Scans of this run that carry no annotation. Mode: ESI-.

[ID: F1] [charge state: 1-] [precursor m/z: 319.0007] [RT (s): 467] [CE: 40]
# Peak m/z, rel_int
112.9845, 999
114.9888, 666
194.9866, 304
214.9932, 361
220.0438, 334
224.8622, 260
238.9925, 330
278.9869, 600
290.9887, 221
298.9942, 694

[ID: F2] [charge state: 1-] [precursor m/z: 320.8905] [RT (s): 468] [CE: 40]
# Peak m/z, rel_int
116.9272, 999
124.0297, 117
161.1131, 123
206.8979, 133
218.8599, 947
240.9884, 125
252.9889, 196
254.9855, 173
261.0000, 159
300.9980, 144

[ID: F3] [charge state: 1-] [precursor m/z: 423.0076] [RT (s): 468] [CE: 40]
# Peak m/z, rel_int
78.9578, 102
225.1856, 999
226.1888, 229

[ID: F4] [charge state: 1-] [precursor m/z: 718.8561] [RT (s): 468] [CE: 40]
# Peak m/z, rel_int
78.9581, 103
90.0696, 85
109.9520, 106
146.9598, 335
152.9949, 101
174.9550, 999
218.9896, 316
219.0165, 491
242.9430, 288
264.8681, 96
275.8979, 96
300.2988, 90
310.9312, 190
318.7445, 105
319.3445, 106
378.9187, 219

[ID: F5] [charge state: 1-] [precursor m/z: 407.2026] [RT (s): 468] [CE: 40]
# Peak m/z, rel_int
78.9580, 565
96.9588, 157
112.9845, 458
114.8716, 141
152.9945, 999
157.1665, 138
177.1255, 168
225.0006, 132
271.2272, 659
326.9890, 157
339.2141, 531
346.9932, 206
366.9875, 276
386.9976, 234

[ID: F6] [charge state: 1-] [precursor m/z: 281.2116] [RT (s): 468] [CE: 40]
# Peak m/z, rel_int
83.0490, 116
84.9107, 63
166.9915, 96
176.9956, 90
204.9873, 94
224.8656, 128
224.8877, 89
232.9817, 154
240.9877, 476
260.9956, 304
281.2120, 999

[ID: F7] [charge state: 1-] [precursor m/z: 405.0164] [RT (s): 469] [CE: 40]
# Peak m/z, rel_int
167.1802, 440
200.8810, 812
240.9886, 921
260.9955, 461
268.8689, 937
269.2126, 500
337.1338, 981
364.9854, 999
384.9852, 497

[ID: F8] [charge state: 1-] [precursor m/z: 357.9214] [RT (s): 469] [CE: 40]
# Peak m/z, rel_int
70.9227, 899
106.1095, 960
159.1305, 999
338.9905, 897

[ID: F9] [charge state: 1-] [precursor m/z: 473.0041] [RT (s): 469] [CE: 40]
# Peak m/z, rel_int
61.9907, 445
200.8807, 999
224.8520, 591
224.8737, 965
452.9921, 600
470.2694, 531

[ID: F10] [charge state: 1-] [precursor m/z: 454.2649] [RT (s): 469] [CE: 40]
# Peak m/z, rel_int
78.9580, 85
112.9843, 121
113.9875, 41
152.9948, 141
225.1853, 484
226.1889, 999
286.2469, 128

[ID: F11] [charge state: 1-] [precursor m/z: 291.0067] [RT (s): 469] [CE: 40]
# Peak m/z, rel_int
78.9578, 425
81.9227, 153
86.9850, 169
112.9843, 433
116.9945, 273
166.9910, 378
186.9983, 645
202.9918, 314
204.9885, 277
207.0047, 270
213.9354, 146
220.2653, 999
223.0196, 168
250.9935, 409
270.9773, 158

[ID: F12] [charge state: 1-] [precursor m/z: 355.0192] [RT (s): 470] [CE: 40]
# Peak m/z, rel_int
57.9291, 479
190.9917, 567
210.9982, 789
227.7521, 432
314.9850, 723
334.9891, 575
337.1306, 999

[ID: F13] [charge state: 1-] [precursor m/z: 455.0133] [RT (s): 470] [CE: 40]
# Peak m/z, rel_int
78.9577, 181
112.9845, 55
152.9943, 169
225.1854, 589
226.1886, 999
227.1931, 126
286.2458, 186
287.2220, 47
290.9861, 54
374.9886, 49
380.4176, 47
394.9948, 55
434.9934, 41

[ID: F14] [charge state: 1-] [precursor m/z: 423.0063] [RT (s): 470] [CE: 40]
# Peak m/z, rel_int
78.9578, 131
140.0106, 41
196.0372, 84
225.1859, 999
226.1888, 209

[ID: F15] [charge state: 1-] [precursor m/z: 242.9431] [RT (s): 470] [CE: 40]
# Peak m/z, rel_int
118.9650, 203
146.9600, 743
174.9552, 999
218.9838, 45

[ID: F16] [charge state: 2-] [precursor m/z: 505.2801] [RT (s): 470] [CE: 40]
# Peak m/z, rel_int
78.9579, 278
112.5454, 127
143.2146, 126
146.9601, 200
152.9950, 549
164.9267, 500
174.9541, 247
196.0362, 153
212.2383, 124
220.9538, 487
253.2171, 962
260.6347, 163
267.2328, 999
269.2122, 458
270.2602, 152
300.9035, 193
340.9821, 239
377.5337, 134
380.3527, 132
437.2304, 247
444.9924, 149
464.9974, 146
484.9937, 148
505.2805, 622
658.9958, 178
660.2225, 156
695.6840, 208
757.3416, 157

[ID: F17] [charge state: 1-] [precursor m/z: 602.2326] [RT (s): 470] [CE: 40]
# Peak m/z, rel_int
59.0127, 517
75.9355, 90
78.9578, 207
109.0929, 83
152.9945, 146
218.0992, 999
269.2119, 417
440.8310, 90
466.2568, 533
534.2463, 105

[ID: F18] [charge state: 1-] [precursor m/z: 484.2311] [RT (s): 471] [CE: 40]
# Peak m/z, rel_int
78.9578, 999
96.9684, 91
218.7533, 189
484.2314, 421

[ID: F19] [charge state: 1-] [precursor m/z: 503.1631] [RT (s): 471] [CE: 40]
# Peak m/z, rel_int
78.9581, 165
110.9841, 102
199.1694, 720
218.2268, 113
218.8624, 412
218.8874, 242
267.1994, 107
267.2326, 999
288.2968, 69
338.9989, 80
367.1888, 257
435.1791, 139
435.2533, 521

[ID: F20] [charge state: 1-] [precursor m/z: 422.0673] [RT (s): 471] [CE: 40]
# Peak m/z, rel_int
78.9578, 121
140.0107, 45
196.0372, 85
225.1859, 999

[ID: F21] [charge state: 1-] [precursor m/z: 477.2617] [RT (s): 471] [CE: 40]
# Peak m/z, rel_int
78.9578, 123
110.9847, 84
213.1845, 237
218.9175, 227
218.9442, 402
309.2429, 999
309.2803, 320
398.0811, 103
410.2327, 184
477.2675, 127

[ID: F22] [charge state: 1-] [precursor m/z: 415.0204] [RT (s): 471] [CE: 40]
# Peak m/z, rel_int
68.9195, 181
78.9577, 214
102.9954, 196
167.0862, 305
185.0773, 378
202.9920, 198
221.2377, 999
233.2076, 217
243.2620, 183
374.9853, 336
394.9939, 267

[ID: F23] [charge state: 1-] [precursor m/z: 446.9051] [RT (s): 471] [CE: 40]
# Peak m/z, rel_int
146.9600, 521
174.9551, 999
242.9427, 416
310.9322, 85

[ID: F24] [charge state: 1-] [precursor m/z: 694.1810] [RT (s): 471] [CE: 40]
# Peak m/z, rel_int
78.9576, 165
112.9844, 236
140.0105, 62
152.9947, 47
196.0372, 118
225.1854, 999
422.2313, 277
490.2185, 328

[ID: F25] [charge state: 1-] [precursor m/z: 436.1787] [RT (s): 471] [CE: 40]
# Peak m/z, rel_int
78.9578, 170
110.9842, 73
152.9955, 55
167.0108, 95
185.0217, 56
199.1689, 156
200.1729, 395
217.9115, 99
217.9380, 324
225.1850, 299
267.2013, 69
267.2318, 279
268.2007, 129
268.2356, 999
268.2676, 69
269.2123, 143
311.9738, 173
368.1935, 183

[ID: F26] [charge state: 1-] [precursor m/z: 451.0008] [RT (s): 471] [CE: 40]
# Peak m/z, rel_int
78.9578, 167
110.9756, 42
110.9842, 100
167.0107, 155
225.1851, 61
253.2157, 162
282.2177, 48
283.2275, 227
283.2647, 999
390.9826, 42

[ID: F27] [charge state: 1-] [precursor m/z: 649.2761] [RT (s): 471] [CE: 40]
# Peak m/z, rel_int
78.9577, 999
104.9528, 115
152.9947, 663
171.0053, 332
171.8784, 82
219.0721, 755
267.2323, 98
288.0992, 105
388.8396, 90
649.2800, 220

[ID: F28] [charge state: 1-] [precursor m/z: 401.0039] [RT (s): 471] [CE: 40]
# Peak m/z, rel_int
59.9521, 245
78.9575, 263
112.9842, 593
128.9000, 339
163.1250, 333
205.9073, 296
218.0685, 284
219.0594, 999
287.1017, 356
320.9894, 334
340.9844, 593
360.9911, 517
380.9810, 316

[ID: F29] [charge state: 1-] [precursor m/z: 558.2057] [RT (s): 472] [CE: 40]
# Peak m/z, rel_int
78.9578, 141
140.0106, 46
196.0370, 113
225.1854, 999
422.2310, 629
490.2172, 174

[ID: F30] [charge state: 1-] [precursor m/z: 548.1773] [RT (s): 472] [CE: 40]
# Peak m/z, rel_int
56.9903, 78
78.9575, 244
102.9553, 132
152.9946, 239
153.0412, 73
196.0364, 114
218.2688, 87
225.1855, 999
267.2329, 221
422.2308, 219
480.1871, 678
505.4738, 94

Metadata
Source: Edwardsiella tarda
Mass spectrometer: Agilent 6470A
Treatment: control (no arginine)
Strain: ATCC 15947
Medium: M9 minimal medium
Material: Bacterial cells
Time: 5 h
This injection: chromatography: Normal phase; Agilent ZORBAX Eclipse Plus C18 (100 x 2.1 mm, 3.5 µm)
Project: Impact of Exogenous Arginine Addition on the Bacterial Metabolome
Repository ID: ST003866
